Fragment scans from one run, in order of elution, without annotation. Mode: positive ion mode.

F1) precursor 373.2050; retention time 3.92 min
**high (above 25% of base peak)** 114.092; 228.164
**mid (5-25%)** 96.082; 137.021; 147.087; 151.041; 206.014; 210.148; 215.051; 228.149; 229.161; 251.149; 356.207
**low (below 5%)** 115.101; 127.060; 191.033; 204.079; 208.134; 214.144; 215.071; 224.135; 243.064; 258.070; 266.092; 278.069; 310.112; 345.144; 358.113

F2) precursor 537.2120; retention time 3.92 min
**high (above 25% of base peak)** 505.210; 506.213
**mid (5-25%)** 113.110; 150.084; 152.091; 165.096; 165.104; 165.111; 172.068; 193.122; 229.082; 241.080; 261.147; 270.045; 272.136; 299.177; 347.070; 375.200; 385.148; 413.813; 439.088; 452.746; 458.109; 475.226; 478.254; 492.279; 507.321; 520.227

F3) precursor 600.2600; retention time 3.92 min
**high (above 25% of base peak)** 70.072; 104.103; 122.027; 184.072; 184.079; 230.133; 258.175; 274.117; 325.000; 338.148; 340.204; 340.246; 341.251; 345.098; 355.270; 358.260; 362.086; 383.217; 393.058; 420.115; 420.222; 538.373; 557.140; 557.353; 582.286; 582.325; 583.274; 584.321

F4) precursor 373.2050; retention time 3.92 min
**high (above 25% of base peak)** 114.092; 228.159
**mid (5-25%)** 112.048; 115.079; 210.149; 210.157; 214.152; 229.161; 229.173; 243.065; 338.079
**low (below 5%)** 112.113; 117.077; 131.117; 132.107; 137.027; 145.068; 146.038; 148.048; 182.161; 215.053; 245.184; 253.056; 284.072; 289.174; 291.149; 299.165; 327.187

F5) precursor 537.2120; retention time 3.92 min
**high (above 25% of base peak)** 505.213
**mid (5-25%)** 84.083; 97.047; 165.100; 165.109; 290.073; 318.194; 333.100; 337.062; 356.170; 364.156; 385.690; 476.199; 478.218; 488.188; 493.169; 505.189; 506.210; 520.139; 520.265
**low (below 5%)** 136.090; 171.080; 371.180; 375.138; 478.193; 481.110; 493.235; 502.264

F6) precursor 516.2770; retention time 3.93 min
**high (above 25% of base peak)** 89.061; 133.085; 455.261; 499.282
**mid (5-25%)** 99.043; 104.108; 112.109; 157.099; 172.076; 172.107; 177.107; 191.044; 191.090; 198.127; 209.102; 221.982; 240.127; 261.132; 270.181; 295.084; 320.039; 356.138; 370.205; 463.247; 467.121; 498.143; 499.209; 516.276

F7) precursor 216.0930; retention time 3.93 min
**high (above 25% of base peak)** 98.022; 98.029; 115.058; 170.059; 170.067; 188.066; 189.076
**mid (5-25%)** 55.059; 83.086; 100.046; 107.054; 116.041; 116.053; 136.054; 137.029; 143.073; 144.075; 144.087; 153.057; 160.112; 161.057; 163.976; 171.063; 171.071; 172.075; 188.075; 188.105; 201.119

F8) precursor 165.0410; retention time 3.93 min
**high (above 25% of base peak)** 77.043; 91.055; 92.059; 105.065; 107.049; 115.055; 120.019; 123.084; 139.057; 139.063; 150.067; 163.049
**mid (5-25%)** 65.045; 79.058; 84.008; 91.049; 94.076; 103.051; 106.063; 106.073; 108.072; 110.064; 119.007; 123.079; 124.087; 136.096; 147.085; 148.094

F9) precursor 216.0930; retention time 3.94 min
**high (above 25% of base peak)** 98.021; 98.027; 142.068; 144.077; 154.067; 170.059; 170.066; 188.070
**mid (5-25%)** 91.053; 92.903; 98.097; 105.072; 115.057; 116.037; 119.049; 128.066; 131.055; 131.071; 142.061; 144.049; 144.086; 157.070; 159.107; 160.073; 160.111; 172.081; 188.082; 189.078

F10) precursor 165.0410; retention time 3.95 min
**high (above 25% of base peak)** 77.037; 79.060; 83.057; 91.055; 109.052; 115.052; 115.063; 121.078; 121.085; 123.092; 138.063; 139.055; 163.052; 163.058
**mid (5-25%)** 67.042; 78.043; 80.051; 91.045; 103.051; 107.072; 120.050; 120.077; 128.068; 135.094; 137.083; 140.061; 143.812; 145.071

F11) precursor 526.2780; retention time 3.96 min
**high (above 25% of base peak)** 190.122; 208.133; 472.271; 490.287; 491.295; 508.293
**mid (5-25%)** 108.081; 108.089; 109.064; 154.066; 169.127; 176.134; 184.078; 187.116; 190.134; 191.094; 205.102; 209.138; 226.147; 244.160; 247.127; 247.145; 343.061; 390.143; 414.206; 491.274; 509.289; 512.943

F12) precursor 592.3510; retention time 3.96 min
**high (above 25% of base peak)** 114.060; 119.041; 228.077; 247.129; 249.087; 256.123; 268.198; 323.148; 324.166; 332.190; 337.161; 375.115; 375.135; 417.137; 431.120; 452.154; 466.786; 485.712; 488.154; 493.375; 499.231; 512.115; 531.306; 538.290; 538.765; 548.105; 563.248; 583.285

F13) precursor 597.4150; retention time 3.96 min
**high (above 25% of base peak)** 114.091; 226.165; 227.182; 245.215; 357.280; 357.292; 453.347; 467.332; 502.207; 553.275; 579.430; 580.407; 580.428
**mid (5-25%)** 100.116; 131.116; 135.101; 227.170; 365.114; 435.339; 437.182; 446.154; 463.193; 470.139; 470.176; 470.379; 562.405; 579.099; 580.092

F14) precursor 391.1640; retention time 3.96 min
**high (above 25% of base peak)** 258.121
**mid (5-25%)** 86.102; 107.081; 109.030; 126.063; 131.037; 131.081; 149.028; 151.127; 158.050; 159.043; 159.082; 161.056; 167.088; 175.064; 187.078; 193.094; 200.119; 226.144; 230.114; 231.082; 258.103; 305.152; 345.146; 345.159; 347.168; 372.151; 374.164

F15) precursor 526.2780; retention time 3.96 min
**high (above 25% of base peak)** 208.134; 226.144; 472.276; 490.285; 508.299; 509.297
**mid (5-25%)** 108.086; 129.109; 184.076; 190.126; 209.137; 227.148; 229.124; 244.157; 245.160; 247.133; 281.113; 345.387; 393.212; 410.053; 436.138; 473.274; 491.273; 491.300; 508.258; 508.279; 509.322; 526.271

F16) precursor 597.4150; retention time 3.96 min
**high (above 25% of base peak)** 184.081; 227.186; 579.417; 580.405
**mid (5-25%)** 100.109; 114.094; 147.053; 159.110; 209.170; 227.171; 228.173; 236.149; 244.205; 259.099; 323.239; 340.263; 341.244; 357.289; 396.226; 446.420; 464.201; 467.321; 468.333; 475.790; 520.171; 525.329; 557.191; 580.275

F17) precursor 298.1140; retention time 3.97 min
**high (above 25% of base peak)** 170.058; 216.062; 216.073
**mid (5-25%)** 114.092; 114.099; 123.052; 146.063; 209.163; 221.039; 223.110; 237.053; 237.161; 255.153; 281.039; 281.059; 282.183
**low (below 5%)** 68.050; 105.038; 141.117; 143.995; 152.111; 164.074; 182.085; 210.946; 217.111; 240.089; 252.107; 281.225

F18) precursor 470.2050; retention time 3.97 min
**high (above 25% of base peak)** 96.053; 135.087; 172.073; 173.057; 184.070; 184.134; 192.098; 193.094; 202.085; 240.117; 240.133; 289.134; 299.059; 308.068; 326.153; 354.139; 392.104; 452.292; 452.311; 453.303; 453.325; 456.222; 470.206
**mid (5-25%)** 135.078; 191.086; 258.110; 318.138; 452.259

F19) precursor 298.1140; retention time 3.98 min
**high (above 25% of base peak)** 216.066; 281.041
**mid (5-25%)** 91.055; 106.067; 106.078; 107.094; 114.093; 121.068; 122.021; 123.080; 124.080; 132.018; 141.070; 145.097; 170.054; 170.062; 171.069; 172.074; 176.130; 180.119; 206.991; 217.072; 219.144; 228.108; 237.054; 249.092; 280.285; 281.059

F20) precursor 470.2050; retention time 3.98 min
**high (above 25% of base peak)** 135.080; 135.087; 184.074; 202.085; 452.303; 453.302
**mid (5-25%)** 86.099; 139.059; 142.061; 155.053; 163.027; 167.066; 173.056; 174.070; 191.079; 192.085; 203.152; 240.101; 263.178; 290.266; 307.137; 307.667; 308.139; 319.150; 326.157; 332.136; 452.260; 452.322

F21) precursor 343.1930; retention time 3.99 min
**high (above 25% of base peak)** 112.115; 182.123; 196.097; 225.134; 325.216
**mid (5-25%)** 83.083; 87.047; 95.091; 100.115; 114.019; 138.063; 147.044; 154.121; 182.134; 183.076; 197.105; 209.159; 213.105; 214.086; 214.105; 243.131; 246.133; 255.120; 262.109; 290.222; 298.153; 307.189; 326.232

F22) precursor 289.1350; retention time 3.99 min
**high (above 25% of base peak)** 105.029; 105.068; 105.077; 106.079; 107.093; 114.098; 115.053; 122.059; 123.050; 131.054; 132.979; 133.106; 136.080; 137.036; 137.049; 139.034; 160.993; 163.093; 190.069; 190.122; 200.089; 208.098; 210.151; 228.007; 229.130; 232.170; 253.180; 255.128

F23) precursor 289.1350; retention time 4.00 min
**high (above 25% of base peak)** 105.039; 116.997; 117.077; 120.079; 127.045; 129.071; 131.052; 135.982; 160.988; 160.998; 162.113; 175.047; 182.148; 189.069; 191.084; 191.098; 192.140; 193.117; 204.066; 205.054; 205.090; 205.126; 207.115; 216.071; 218.121; 228.178; 271.107; 287.063

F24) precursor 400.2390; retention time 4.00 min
**high (above 25% of base peak)** 114.092; 177.049; 177.097; 191.070; 197.128; 208.130; 208.138; 210.153; 217.076; 221.158; 249.077; 249.085; 254.093; 258.123; 266.156; 278.092; 283.166; 292.221; 295.073; 300.134; 300.184; 313.160; 319.141; 392.221
**mid (5-25%)** 131.084; 136.078; 174.021; 383.225

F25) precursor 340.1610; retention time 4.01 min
**high (above 25% of base peak)** 258.113; 259.123
**mid (5-25%)** 146.059; 164.071; 171.081; 194.132; 208.076; 212.109; 214.128; 240.101; 243.091; 258.076; 259.110; 304.197; 331.083
**low (below 5%)** 99.049; 112.116; 161.066; 166.130; 191.067; 199.096; 200.076; 223.023; 240.067; 258.137; 258.188; 278.073; 340.158

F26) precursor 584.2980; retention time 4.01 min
**high (above 25% of base peak)** 104.108; 184.068; 184.077; 566.318
**mid (5-25%)** 114.089; 115.089; 172.069; 173.076; 185.082; 228.155; 252.161; 318.689; 358.261; 395.204; 412.219; 443.705; 453.119; 485.331; 485.377; 486.124; 486.334; 490.254; 548.298; 567.313; 567.394; 568.071; 568.334; 584.302

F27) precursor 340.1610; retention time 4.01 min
**high (above 25% of base peak)** 258.113
**mid (5-25%)** 114.099; 164.071; 212.110; 213.121; 214.120; 240.104; 243.083; 259.116
**low (below 5%)** 112.114; 136.082; 199.075; 259.124; 323.070

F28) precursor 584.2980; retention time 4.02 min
**high (above 25% of base peak)** 104.105; 184.075; 566.311
**mid (5-25%)** 104.112; 114.094; 147.081; 159.079; 185.080; 252.093; 326.133; 327.099; 337.212; 339.294; 340.257; 371.149; 376.190; 428.216; 449.309; 465.220; 471.362; 490.259; 494.182; 524.286; 548.301; 549.292; 566.284; 566.402; 567.312

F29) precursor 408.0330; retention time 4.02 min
**high (above 25% of base peak)** 114.102; 120.085; 123.118; 129.072; 135.080; 136.077; 176.073; 185.039; 213.126; 218.127; 227.109; 229.020; 237.152; 237.164; 252.082; 274.132; 280.080; 300.178; 303.071; 336.223; 344.072; 347.037; 362.132; 364.109; 364.126; 367.075; 380.028; 391.215

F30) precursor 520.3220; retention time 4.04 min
**high (above 25% of base peak)** 155.063; 187.144; 194.124; 222.148; 239.088; 247.137; 261.067; 263.142; 272.144; 298.160; 303.163; 327.008; 330.177; 338.127; 339.695; 360.135; 368.168; 377.110; 388.218; 408.188; 426.059; 436.171; 459.105; 466.236; 499.298; 503.076; 503.220; 503.275

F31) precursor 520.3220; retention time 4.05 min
**high (above 25% of base peak)** 117.095; 133.087; 140.030; 151.041; 178.090; 188.076; 214.104; 245.111; 274.081; 304.073; 312.149; 315.219; 336.096; 337.117; 351.096; 368.336; 397.032; 415.151; 425.215; 431.182; 434.145; 435.091; 459.183; 487.113; 490.246; 496.728; 502.287; 504.258

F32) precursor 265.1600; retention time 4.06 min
**high (above 25% of base peak)** 138.091; 165.103; 219.164; 247.186
**mid (5-25%)** 96.081; 96.086; 97.068; 107.052; 110.099; 111.108; 121.033; 122.086; 122.102; 135.082; 136.085; 138.133; 140.106; 140.112; 170.118; 174.148; 183.115; 189.107; 200.153; 205.105; 220.132; 221.159; 230.160; 247.138

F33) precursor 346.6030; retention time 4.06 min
**high (above 25% of base peak)** 55.061; 93.074; 98.100; 115.018; 132.094; 133.066; 136.027; 164.036; 164.045; 173.044; 182.047; 200.053; 202.139; 221.153; 223.076; 229.030; 239.175; 243.043; 243.053; 264.117; 264.133; 266.132; 266.147; 271.038; 271.049; 289.167; 303.065; 304.048

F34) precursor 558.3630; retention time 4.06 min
**high (above 25% of base peak)** 100.114
**mid (5-25%)** 133.086; 177.112; 245.079; 258.073; 293.120; 324.053; 411.252; 415.123; 443.130; 450.103; 495.150; 497.225; 498.925; 541.218
**low (below 5%)** 86.095; 139.078; 170.070; 199.078; 248.062; 291.990; 314.240; 330.253; 335.080; 371.166; 383.244; 439.140; 483.171

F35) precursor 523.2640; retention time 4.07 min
**high (above 25% of base peak)** 79.056; 86.101; 112.116; 125.041; 131.067; 164.083; 168.136; 201.063; 249.157; 291.208; 296.124; 312.090; 312.124; 339.108; 372.136; 377.227; 380.259; 393.207; 408.152; 409.247; 431.200; 445.222; 461.085; 465.287; 479.270; 481.221; 505.198
**mid (5-25%)** 425.078

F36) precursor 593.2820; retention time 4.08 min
**high (above 25% of base peak)** 321.186
**mid (5-25%)** 165.157; 254.992; 323.165; 365.174; 409.161; 409.181; 410.169
**low (below 5%)** 104.110; 141.106; 205.121; 215.116; 224.060; 229.161; 293.156; 325.149; 417.221; 432.287; 442.237; 508.178; 516.265; 575.370; 584.798

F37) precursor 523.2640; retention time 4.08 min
**high (above 25% of base peak)** 104.117; 136.063; 138.064; 166.084; 168.055; 172.131; 185.057; 191.076; 210.053; 229.048; 262.120; 280.076; 290.124; 327.140; 327.170; 338.106; 343.088; 349.183; 353.061; 363.172; 373.052; 376.217; 422.119; 431.136; 432.172; 434.140; 466.294; 506.246

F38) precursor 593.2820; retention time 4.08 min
**high (above 25% of base peak)** 321.185; 365.181; 409.165
**mid (5-25%)** 410.182
**low (below 5%)** 233.070; 322.185; 323.168; 324.161; 345.080; 409.137; 461.097

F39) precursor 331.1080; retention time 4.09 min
**high (above 25% of base peak)** 205.134; 217.100; 217.115
**mid (5-25%)** 83.048; 83.091; 101.067; 107.051; 109.097; 111.050; 120.096; 123.055; 133.112; 137.033; 149.039; 149.066; 150.026; 173.050; 191.040; 204.062; 218.109; 272.102; 276.130; 285.038; 286.114; 299.088; 301.162; 313.209; 314.178

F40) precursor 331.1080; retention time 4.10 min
**high (above 25% of base peak)** 205.134; 217.107
**mid (5-25%)** 108.046; 111.046; 112.109; 123.054; 138.061; 176.074; 203.163; 204.027; 214.119; 231.164; 239.191; 250.118; 250.130; 271.119; 287.152; 313.168
**low (below 5%)** 120.085; 142.056; 150.015; 197.128; 210.140; 237.167; 249.089; 249.136; 273.119; 295.174

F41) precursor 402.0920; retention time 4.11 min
**high (above 25% of base peak)** 91.056; 145.029; 177.056
**mid (5-25%)** 92.059; 119.049; 178.064; 194.081
**low (below 5%)** 89.039; 117.029; 117.036; 135.043; 173.023

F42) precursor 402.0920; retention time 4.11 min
**high (above 25% of base peak)** 91.055; 145.030; 177.056
**mid (5-25%)** 91.062; 92.059; 119.052; 144.047; 149.062; 149.071; 194.082
**low (below 5%)** 103.056; 117.036; 135.041; 145.021; 178.059

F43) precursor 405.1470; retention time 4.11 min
**high (above 25% of base peak)** 168.156; 183.157; 306.136; 347.168
**mid (5-25%)** 121.106; 124.048; 135.082; 149.137; 157.062; 191.137; 207.126; 214.095; 214.154; 218.039; 220.110; 231.089; 244.127; 251.104; 278.076; 297.170; 299.146; 301.145; 303.144; 307.200; 347.156; 347.185; 348.184; 365.952

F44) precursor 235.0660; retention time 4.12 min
**high (above 25% of base peak)** 107.052; 135.085; 161.059; 161.099; 171.081; 189.092
**mid (5-25%)** 77.040; 104.081; 105.071; 117.067; 119.082; 121.025; 128.063; 133.066; 133.100; 145.067; 146.069; 146.084; 147.045; 147.076; 147.082; 148.084; 153.102; 159.079; 160.051; 161.087; 174.064; 190.094

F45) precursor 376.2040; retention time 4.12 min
**high (above 25% of base peak)** 126.056; 340.214; 358.225
**mid (5-25%)** 112.114; 144.067; 149.025; 161.061; 166.084; 181.081; 182.159; 208.134; 223.146; 226.145; 230.094; 243.036; 244.160; 247.159; 255.061; 257.105; 261.171; 263.137; 265.151; 265.195; 271.087; 277.215; 289.043; 340.181; 359.229

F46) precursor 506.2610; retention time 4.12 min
**high (above 25% of base peak)** 89.061; 119.051; 133.084; 133.096; 152.107; 173.055; 191.108; 195.072; 229.010; 234.038; 301.105; 336.183; 346.200; 358.217; 360.192; 361.176; 365.141; 388.196; 393.266; 403.153; 405.161; 407.163; 411.225; 444.267; 459.031; 461.327; 470.154; 475.740

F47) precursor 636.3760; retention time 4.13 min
**high (above 25% of base peak)** 184.072; 252.080; 294.150; 296.093; 309.667; 341.094; 342.213; 364.044; 404.074; 408.126; 413.690; 420.112; 429.148; 468.050; 470.211; 473.135; 528.147; 534.255; 537.216; 547.061; 550.330; 556.794; 566.199; 588.800; 595.269; 615.285; 618.236; 619.200

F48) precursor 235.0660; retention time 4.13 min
**high (above 25% of base peak)** 107.048; 133.068; 135.077; 147.088; 161.095; 171.078; 189.091
**mid (5-25%)** 105.072; 107.056; 119.070; 119.084; 121.027; 124.039; 128.062; 134.067; 135.085; 137.118; 141.074; 147.045; 159.083; 160.050; 160.061; 161.055; 161.068; 161.109; 171.090; 174.071; 201.115

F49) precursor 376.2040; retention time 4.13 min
**high (above 25% of base peak)** 98.063; 126.056; 144.067; 208.138; 340.212; 358.221; 376.209
**mid (5-25%)** 81.039; 83.094; 166.131; 184.122; 201.074; 208.127; 209.081; 209.130; 226.142; 226.149; 229.156; 233.123; 244.150; 255.069; 262.079; 274.125; 275.171; 282.070; 323.840; 358.244; 359.227

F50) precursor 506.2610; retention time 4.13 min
**high (above 25% of base peak)** 88.041; 110.101; 119.073; 136.081; 139.117; 207.013; 212.125; 228.050; 244.065; 254.152; 254.218; 269.080; 272.082; 298.111; 349.087; 364.147; 369.127; 375.693; 377.214; 385.129; 387.194; 393.127; 400.186; 410.657; 415.122; 428.678; 463.745; 469.289

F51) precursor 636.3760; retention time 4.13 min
**high (above 25% of base peak)** 636.378
**mid (5-25%)** 161.062; 183.074; 353.183; 376.191; 395.201; 437.127; 494.196; 518.204; 537.689; 554.855; 592.366; 618.114; 621.948
**low (below 5%)** 154.071; 155.057; 217.090; 217.163; 256.102; 288.142; 324.943; 380.170; 387.168; 388.150; 388.333; 482.972; 561.213; 564.279

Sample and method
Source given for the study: cover crops
Preparation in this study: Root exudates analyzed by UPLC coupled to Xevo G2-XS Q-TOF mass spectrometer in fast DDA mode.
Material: root exudate
Project: CoverCrop RootExudates LCMS/MS DDA
MassIVE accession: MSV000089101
